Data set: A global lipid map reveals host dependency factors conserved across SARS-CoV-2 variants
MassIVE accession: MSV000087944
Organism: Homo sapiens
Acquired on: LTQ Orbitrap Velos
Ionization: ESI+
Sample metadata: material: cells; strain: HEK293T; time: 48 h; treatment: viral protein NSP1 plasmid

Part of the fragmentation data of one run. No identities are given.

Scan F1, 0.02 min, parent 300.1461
95.006 ... 12 | 96.044 ... 15 | 100.120 ... 4 | 108.036 ... 7 | 117.113 ... 4 | 199.254 ... 21 | 240.181 ... 18 | 254.153 ... 10 | 255.243 ... 14 | 258.873 ... 8 | 269.300 ... 7 | 272.228 ... 14 | 282.306 ... 100 | 283.335 ... 78

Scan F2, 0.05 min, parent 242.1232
142.172 ... 43 | 149.124 ... 8 | 155.170 ... 8 | 156.129 ... 2 | 180.988 ... 6 | 207.014 ... 18 | 224.219 ... 76 | 225.207 ... 100 | 225.826 ... 13

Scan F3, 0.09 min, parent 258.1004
122.997 ... 1 | 126.826 ... 2 | 133.016 ... 1 | 141.167 ... 2 | 143.886 ... 1 | 258.098 ... 100

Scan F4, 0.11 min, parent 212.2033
136.165 ... 79 | 138.021 ... 25 | 152.140 ... 100 | 166.128 ... 44

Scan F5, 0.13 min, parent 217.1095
83.107 ... 3 | 95.083 ... 2 | 141.081 ... 8 | 144.159 ... 5 | 155.108 ... 60 | 158.072 ... 2 | 173.177 ... 100 | 199.196 ... 50

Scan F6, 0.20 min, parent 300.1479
74.019 ... 9 | 140.043 ... 3 | 168.015 ... 11 | 193.118 ... 5 | 211.200 ... 22 | 239.303 ... 11 | 256.007 ... 9 | 269.324 ... 20 | 281.185 ... 4 | 282.257 ... 67 | 283.312 ... 100

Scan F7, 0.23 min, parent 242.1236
81.092 ... 7 | 120.044 ... 16 | 142.160 ... 33 | 156.869 ... 14 | 159.202 ... 35 | 160.185 ... 5 | 206.254 ... 20 | 224.192 ... 100 | 225.197 ... 67

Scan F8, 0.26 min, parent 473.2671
135.074 ... 17 | 163.118 ... 6 | 209.218 ... 11 | 255.106 ... 15 | 265.180 ... 53 | 269.185 ... 14 | 270.263 ... 13 | 281.224 ... 8 | 285.272 ... 26 | 297.260 ... 21 | 311.300 ... 19 | 313.347 ... 8 | 321.339 ... 3 | 325.188 ... 21 | 333.021 ... 10 | 341.252 ... 5 | 357.265 ... 7 | 373.327 ... 20 | 387.812 ... 31 | 389.444 ... 26 | 391.075 ... 100 | 413.651 ... 29 | 415.058 ... 29 | 429.341 ... 28 | 442.670 ... 12

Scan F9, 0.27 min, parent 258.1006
128.849 ... 2 | 189.159 ... 2 | 217.044 ... 2 | 247.251 ... 2 | 258.097 ... 100

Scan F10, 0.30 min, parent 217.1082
155.039 ... 84 | 158.074 ... 7 | 176.114 ... 7 | 199.156 ... 100

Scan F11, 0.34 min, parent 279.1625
95.087 ... 8 | 97.082 ... 11 | 123.167 ... 3 | 137.127 ... 2 | 147.192 ... 2 | 149.089 ... 27 | 159.116 ... 8 | 161.183 ... 10 | 175.154 ... 8 | 205.027 ... 100 | 221.026 ... 7 | 237.293 ... 17 | 238.059 ... 3 | 243.153 ... 8

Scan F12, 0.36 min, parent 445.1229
221.195 ... 4 | 223.023 ... 3 | 329.007 ... 3 | 341.138 ... 16 | 359.960 ... 5 | 363.018 ... 19 | 371.182 ... 5 | 381.393 ... 5 | 385.092 ... 3 | 427.450 ... 9 | 429.130 ... 100 | 436.915 ... 8
